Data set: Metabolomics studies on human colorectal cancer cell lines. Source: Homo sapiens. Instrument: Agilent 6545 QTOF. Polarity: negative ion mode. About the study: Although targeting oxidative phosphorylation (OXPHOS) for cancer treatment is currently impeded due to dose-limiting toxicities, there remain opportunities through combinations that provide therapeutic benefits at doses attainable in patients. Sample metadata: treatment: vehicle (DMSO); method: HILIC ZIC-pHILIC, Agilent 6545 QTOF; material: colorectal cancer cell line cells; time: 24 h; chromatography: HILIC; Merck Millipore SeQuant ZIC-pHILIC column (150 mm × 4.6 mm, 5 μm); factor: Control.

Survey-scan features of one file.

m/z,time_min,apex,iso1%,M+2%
358.879,10.25,2.2e3,-,-
394.999,10.26,4.3e3,-,-
208.025,10.28,2.5e3,-,-
336.898,10.29,3.4e3,-,-
372.098,10.29,2.8e3,-,-
196.029,10.30,3.1e3,-,-
220.936,10.30,2.5e3,-,-
258.940,10.31,3.7e3,-,-
344.999,10.33,4.8e3,-,-
172.061,10.33,2.8e3,-,-
373.082,10.34,3.7e3,-,-
544.992,10.36,3.3e3,-,-
247.451,10.36,3.1e3,-,-
190.031,10.38,5.6e3,-,-
173.093,10.44,9.1e3,-,-
411.090,10.44,2.7e3,-,-
436.110,10.45,3.2e3,-,-
95.992,10.45,2.6e3,-,-
344.062,10.46,2.7e3,-,-
352.098,10.47,1.0e4,-,-
96.978,10.47,3.0e3,-,-
173.109,10.48,5.1e3,-,-
189.034,10.48,3.4e3,-,-
173.958,10.49,2.7e3,-,-
253.016,10.51,2.2e3,-,-
544.990,10.52,2.5e3,-,-
416.111,10.53,4.2e3,-,-
112.028,10.53,2.8e3,-,-
603.987,10.53,2.7e3,-,-
444.996,10.55,3.4e3,-,-
96.983,10.56,2.7e3,-,-
247.455,10.57,3.1e3,-,-
352.098,10.61,9.1e3,-,-
373.086,10.62,3.1e3,-,-
331.001,10.62,2.8e3,-,-
265.147,10.62,2.4e3,-,-
293.197,10.62,2.4e3,-,-
339.221,10.63,2.5e3,-,-
139.015,10.63,2.2e3,-,-
60.019,10.63,2.1e3,-,-
138.001,10.64,2.6e3,-,-
259.921,10.65,2.1e3,-,-
111.019,10.67,4.1e3,-,-
326.031,10.69,3.9e3,-,-
494.995,10.72,3.4e3,-,-
281.003,10.73,4.0e3,-,-
603.986,10.73,2.9e3,-,-
544.993,10.73,2.8e3,-,-
436.109,10.74,2.8e3,-,-
74.036,10.74,2.8e3,-,-
326.052,10.77,2.5e3,-,-
306.057,10.79,2.5e3,-,-
334.027,10.79,2.2e3,-,-
562.900,10.80,4.4e3,-,-
120.053,10.82,5.9e3,-,-
191.017,10.83,2.5e3,-,-
116.035,10.84,7.1e3,-,-
116.048,10.84,4.0e3,-,-
74.025,10.87,6.1e3,-,-
418.099,10.88,4.3e3,-,-
231.005,10.89,4.9e3,-,-
161.065,10.89,4.7e3,-,-
98.025,10.89,4.2e3,-,-
239.158,10.90,5.0e3,-,-
199.055,10.90,2.9e3,-,-
199.037,10.91,6.1e3,-,-
373.104,10.91,2.3e3,-,-
138.019,10.92,2.2e3,-,-
352.158,10.93,2.9e3,-,-
329.114,10.96,2.3e3,-,-
115.020,10.97,4.0e3,-,-
270.036,10.98,2.7e3,-,-
560.900,10.99,7.4e3,-,-
270.975,10.99,5.0e3,-,-
204.081,11.00,4.0e3,-,-
445.981,11.00,3.5e3,-,-
270.995,11.00,2.4e3,-,-
147.060,11.01,6.5e3,-,-
103.055,11.01,2.9e3,-,-
494.995,11.02,3.6e3,-,-
188.040,11.04,6.4e3,-,-
352.135,11.04,5.9e3,-,-
186.046,11.05,8.7e3,-,-
338.058,11.05,6.7e3,-,-
135.046,11.05,3.5e3,-,-
391.122,11.05,3.3e3,-,-
192.998,11.05,3.1e3,-,-
204.064,11.06,7.2e3,-,-
135.031,11.06,5.2e3,-,-
288.986,11.06,3.2e3,-,-
331.001,11.06,2.9e3,-,-
238.146,11.06,2.3e3,-,-
148.049,11.06,2.2e3,-,-
295.002,11.07,3.2e3,-,-
248.054,11.07,2.5e3,-,-
186.062,11.09,4.2e3,-,-
310.028,11.09,2.8e3,-,-
260.059,11.09,2.2e3,-,-
394.998,11.11,5.1e3,-,-
240.160,11.11,2.2e3,-,-
146.061,11.13,4.8e3,-,-
146.045,11.14,8.9e3,-,-
120.053,11.16,6.1e3,-,-
250.976,11.16,2.2e3,-,-
138.000,11.17,2.3e3,-,-
189.031,11.18,3.0e3,-,-
544.994,11.19,3.4e3,-,-
436.111,11.19,2.2e3,-,-
594.989,11.22,2.4e3,-,-
352.097,11.23,6.4e3,-,-
223.039,11.23,2.4e3,-,-
347.103,11.26,2.1e3,-,-
235.026,11.28,2.2e3,-,-
98.956,11.28,2.1e3,-,-
435.106,11.29,6.9e3,-,-
138.001,11.36,2.1e3,-,-
560.900,11.38,7.5e3,-,-
174.077,11.40,3.2e3,-,-
325.205,11.40,2.3e3,-,-
235.972,11.42,3.0e3,-,-
280.903,11.43,2.9e3,-,-
90.021,11.43,2.7e3,-,-
95.992,11.45,2.1e3,-,-
562.898,11.46,3.7e3,-,-
245.004,11.48,2.7e3,-,-
146.966,11.49,6.9e3,-,-
146.980,11.49,3.5e3,-,-
336.897,11.50,3.2e3,-,-
373.083,11.53,3.3e3,-,-
603.989,11.54,3.1e3,-,-
238.127,11.54,2.5e3,-,-
313.930,11.55,3.8e3,-,-
152.003,11.57,4.1e3,-,-
154.037,11.62,4.2e3,-,-
418.100,11.62,4.0e3,-,-
154.053,11.62,2.1e3,-,-
352.098,11.66,5.5e3,-,-
189.036,11.68,2.5e3,-,-
138.001,11.68,2.3e3,-,-
120.053,11.70,5.5e3,-,-
494.994,11.70,3.1e3,-,-
217.101,11.73,5.6e3,-,-
215.065,11.73,3.1e3,-,-
217.083,11.76,1.0e4,14,-
283.183,11.76,3.2e3,-,-
189.076,11.77,3.0e3,-,-
181.006,11.79,2.9e3,-,-
191.016,11.79,2.2e3,-,-
283.164,11.80,5.9e3,-,-
213.030,11.80,4.3e3,-,-
373.105,11.80,2.1e3,-,-
213.013,11.82,8.4e3,-,-
331.001,11.82,3.2e3,-,-
488.962,11.82,2.5e3,-,-
444.997,11.84,3.7e3,-,-
373.082,11.84,2.8e3,-,-
603.988,11.84,2.8e3,-,-
135.104,11.84,2.8e3,-,-
409.945,11.84,2.7e3,-,-
281.111,11.85,1.0e4,-,-
120.053,11.86,5.5e3,-,-
250.977,11.86,2.6e3,-,-
279.079,11.87,8.5e3,19,-
247.459,11.87,2.6e3,-,-
223.170,11.89,3.3e3,-,-
293.196,11.89,2.1e3,-,-
416.112,11.90,4.0e3,-,-
544.990,11.90,2.9e3,-,-
150.032,11.91,5.0e3,-,-
394.998,11.91,4.7e3,-,-
434.098,11.91,2.4e3,-,-
281.002,11.93,4.4e3,-,-
61.003,11.93,3.1e3,-,-
238.128,11.94,4.4e3,-,-
257.078,11.94,3.0e3,-,-
224.023,11.94,2.4e3,-,-
150.017,11.95,1.0e4,-,-
281.132,11.95,5.4e3,-,-
130.053,11.95,3.6e3,-,-
434.101,11.97,2.2e3,-,-
156.012,11.98,2.4e3,-,-
280.063,11.98,2.4e3,-,-
191.031,11.98,2.1e3,-,-
60.993,12.00,6.8e3,-,-
244.985,12.00,5.4e3,-,-
112.019,12.02,4.5e3,-,-
96.989,12.02,2.2e3,-,-
208.028,12.03,4.6e3,-,-
379.976,12.03,2.2e3,-,-
120.053,12.04,5.7e3,-,-
1049.037,12.04,2.7e3,-,-
131.009,12.06,5.8e3,-,-
131.024,12.06,3.5e3,-,-
138.019,12.06,2.1e3,-,-
560.900,12.07,7.4e3,-,-
247.453,12.08,2.8e3,-,-
391.093,12.08,2.3e3,-,-
326.052,12.08,2.3e3,-,-
603.986,12.10,2.9e3,-,-
388.968,12.10,2.2e3,-,-
352.098,12.16,6.8e3,-,-
189.031,12.16,3.2e3,-,-
112.016,12.17,4.3e3,-,-
326.031,12.19,3.7e3,-,-
208.045,12.19,2.5e3,-,-
325.046,12.19,2.2e3,-,-
173.074,12.20,3.8e3,-,-
173.057,12.22,6.5e3,-,-
311.188,12.22,2.3e3,-,-
544.991,12.25,2.6e3,-,-
233.039,12.25,2.5e3,-,-
325.205,12.28,2.7e3,-,-
435.105,12.29,3.5e3,-,-
444.996,12.31,3.5e3,-,-
373.083,12.31,3.4e3,-,-
169.098,12.32,2.9e3,-,-
372.098,12.32,2.3e3,-,-
651.311,12.33,5.3e3,-,-
298.913,12.33,2.8e3,-,-
187.089,12.34,9.8e3,-,-
144.030,12.35,4.5e3,-,-
603.986,12.35,2.4e3,-,-
127.948,12.35,2.1e3,-,-
247.166,12.38,3.0e3,-,-
147.029,12.38,2.8e3,-,-
416.111,12.39,3.4e3,-,-
331.001,12.39,2.8e3,-,-
694.957,12.40,3.0e3,-,-
144.045,12.41,4.4e3,-,-
285.098,12.41,3.1e3,-,-
255.252,12.41,2.1e3,-,-
304.052,12.42,6.4e3,-,-
170.080,12.42,3.7e3,-,-
178.072,12.42,2.3e3,-,-
293.196,12.42,2.2e3,-,-
170.096,12.42,2.1e3,-,-
283.163,12.43,6.1e3,23,-
283.183,12.44,2.9e3,-,-
295.002,12.44,2.2e3,-,-
189.034,12.46,3.8e3,-,-
304.072,12.46,3.1e3,-,-
139.014,12.46,2.4e3,-,-
209.047,12.46,2.3e3,-,-
126.020,12.47,3.2e3,-,-
120.053,12.48,5.6e3,-,-
380.976,12.48,4.1e3,-,-
209.042,12.48,2.7e3,-,-
188.093,12.49,2.5e3,-,-
294.982,12.50,4.5e3,-,-
72.056,12.51,4.8e3,-,-
148.065,12.51,2.7e3,-,-
603.987,12.51,2.3e3,-,-
138.019,12.51,2.2e3,-,-
131.105,12.52,9.4e3,12,-
104.048,12.52,5.2e3,-,-
394.998,12.53,5.6e3,-,-
192.034,12.53,2.9e3,-,-
168.044,12.53,2.1e3,-,-
231.042,12.55,2.1e3,-,-
397.987,12.55,2.1e3,-,-
231.022,12.56,5.4e3,-,-
104.035,12.57,9.9e3,-,-
208.025,12.57,2.1e3,-,-
98.037,12.58,1.1e4,-,-
84.057,12.58,7.0e3,-,-
320.031,12.59,6.0e3,-,-
352.098,12.59,4.8e3,-,-
72.046,12.60,9.3e3,-,-
560.900,12.60,7.8e3,-,-
416.112,12.60,3.6e3,-,-
168.028,12.64,3.2e3,-,-
329.115,12.65,2.3e3,-,-
168.046,12.66,2.2e3,-,-
173.081,12.69,2.8e3,-,-
301.121,12.73,4.2e3,-,-
233.039,12.73,4.0e3,-,-
326.051,12.75,2.3e3,-,-
235.026,12.75,2.2e3,-,-
96.979,12.77,3.6e3,-,-
125.005,12.78,5.0e3,-,-
124.991,12.79,1.0e4,-,-
323.029,12.81,2.2e3,-,-
189.041,12.82,5.9e3,-,-
560.900,12.83,8.0e3,-,-
323.010,12.83,3.9e3,-,-
322.030,12.84,9.2e3,-,-
188.052,12.84,4.4e3,-,-
391.093,12.84,2.1e3,-,-
435.107,12.85,4.7e3,-,-
116.929,12.85,2.3e3,-,-
100.041,12.87,3.3e3,-,-
342.025,12.87,2.3e3,-,-
324.008,12.90,2.9e3,-,-
247.458,12.90,2.4e3,-,-
374.137,12.91,3.5e3,-,-
293.115,12.93,3.1e3,-,-
326.051,12.93,2.4e3,-,-
127.026,12.93,2.3e3,-,-
374.115,12.94,6.7e3,-,-
150.040,12.94,5.3e3,-,-
416.111,12.94,4.0e3,-,-
331.026,12.94,2.9e3,-,-
188.035,12.95,8.9e3,-,-
233.021,12.95,7.5e3,-,-
435.106,12.97,4.4e3,-,-
265.057,12.97,3.8e3,-,-
265.076,12.97,2.1e3,-,-
293.197,12.99,2.2e3,-,-
225.065,13.00,1.0e4,19,-
429.178,13.00,2.3e3,-,-
377.047,13.01,5.0e3,-,-
444.996,13.01,3.1e3,-,-
116.065,13.01,2.3e3,-,-
429.155,13.02,4.6e3,35,-
127.091,13.03,9.0e3,-,-
245.004,13.04,2.2e3,-,-
225.083,13.06,4.8e3,-,-
96.981,13.06,3.8e3,-,-
241.038,13.06,2.6e3,-,-
377.070,13.08,3.3e3,-,-
326.035,13.08,3.3e3,-,-
560.900,13.10,7.9e3,-,-
192.034,13.12,3.4e3,-,-
157.044,13.13,5.3e3,-,-
326.031,13.13,3.2e3,-,-
326.051,13.13,2.1e3,-,-
120.053,13.15,5.2e3,-,-
189.033,13.17,3.1e3,-,-
418.100,13.20,3.3e3,-,-
113.036,13.22,3.9e3,-,-
108.020,13.23,2.5e3,-,-
560.900,13.24,9.0e3,-,-
96.990,13.24,2.8e3,-,-
526.040,13.24,2.1e3,-,-
784.149,13.26,3.4e3,45,-
283.098,13.26,2.8e3,-,-
115.934,13.26,2.8e3,-,-
258.940,13.27,3.4e3,-,-
78.968,13.27,2.7e3,-,-
247.460,13.27,2.4e3,-,-
171.012,13.28,3.8e3,-,-
283.078,13.29,5.0e3,-,-
170.997,13.31,6.8e3,-,-
603.987,13.32,2.6e3,-,-
494.994,13.35,3.1e3,-,-
411.089,13.35,2.9e3,-,-
252.015,13.36,5.2e3,-,-
252.034,13.36,2.8e3,-,-
174.971,13.37,3.2e3,-,-
352.098,13.38,7.9e3,-,-
156.948,13.38,2.5e3,-,-
331.001,13.41,2.9e3,-,-
353.102,13.44,2.3e3,-,-
235.972,13.46,3.6e3,-,-
311.189,13.46,2.9e3,-,-
297.153,13.46,2.2e3,-,-
435.106,13.47,3.8e3,-,-
313.952,13.47,3.6e3,-,-
352.098,13.52,8.0e3,-,-
115.920,13.53,5.6e3,-,-
320.895,13.53,2.7e3,-,-
228.931,13.54,3.4e3,-,-
208.935,13.55,2.5e3,-,-
560.900,13.56,1.1e4,-,-
156.945,13.56,2.3e3,-,-
292.891,13.58,3.0e3,-,-
188.939,13.59,5.8e3,-,-
180.034,13.59,3.4e3,-,-
234.924,13.59,2.4e3,-,-
310.901,13.61,2.6e3,-,-
353.101,13.62,2.4e3,-,-
444.996,13.64,3.3e3,-,-
206.066,13.64,2.8e3,-,-
194.906,13.66,2.2e3,-,-
204.930,13.66,2.1e3,-,-
313.931,13.67,7.5e3,-,-
394.998,13.68,4.6e3,-,-
416.111,13.70,3.4e3,-,-
138.942,13.70,3.4e3,-,-
298.913,13.70,2.7e3,-,-
358.880,13.70,2.3e3,-,-
166.054,13.71,8.2e3,-,-
174.957,13.71,5.2e3,-,-
132.923,13.71,4.7e3,-,-
174.971,13.71,3.1e3,-,-
233.924,13.71,2.4e3,-,-
360.886,13.71,2.1e3,-,-
100.934,13.72,3.1e3,-,-
132.938,13.72,2.6e3,-,-
379.931,13.72,2.1e3,-,-
235.953,13.73,6.4e3,-,-
313.952,13.75,3.6e3,-,-
146.082,13.76,3.0e3,-,-
156.950,13.76,2.3e3,-,-
326.051,13.76,2.1e3,-,-
122.982,13.77,3.8e3,-,-
138.001,13.77,3.8e3,-,-
418.099,13.77,3.4e3,-,-
120.053,13.79,5.0e3,-,-
325.205,13.79,2.4e3,-,-
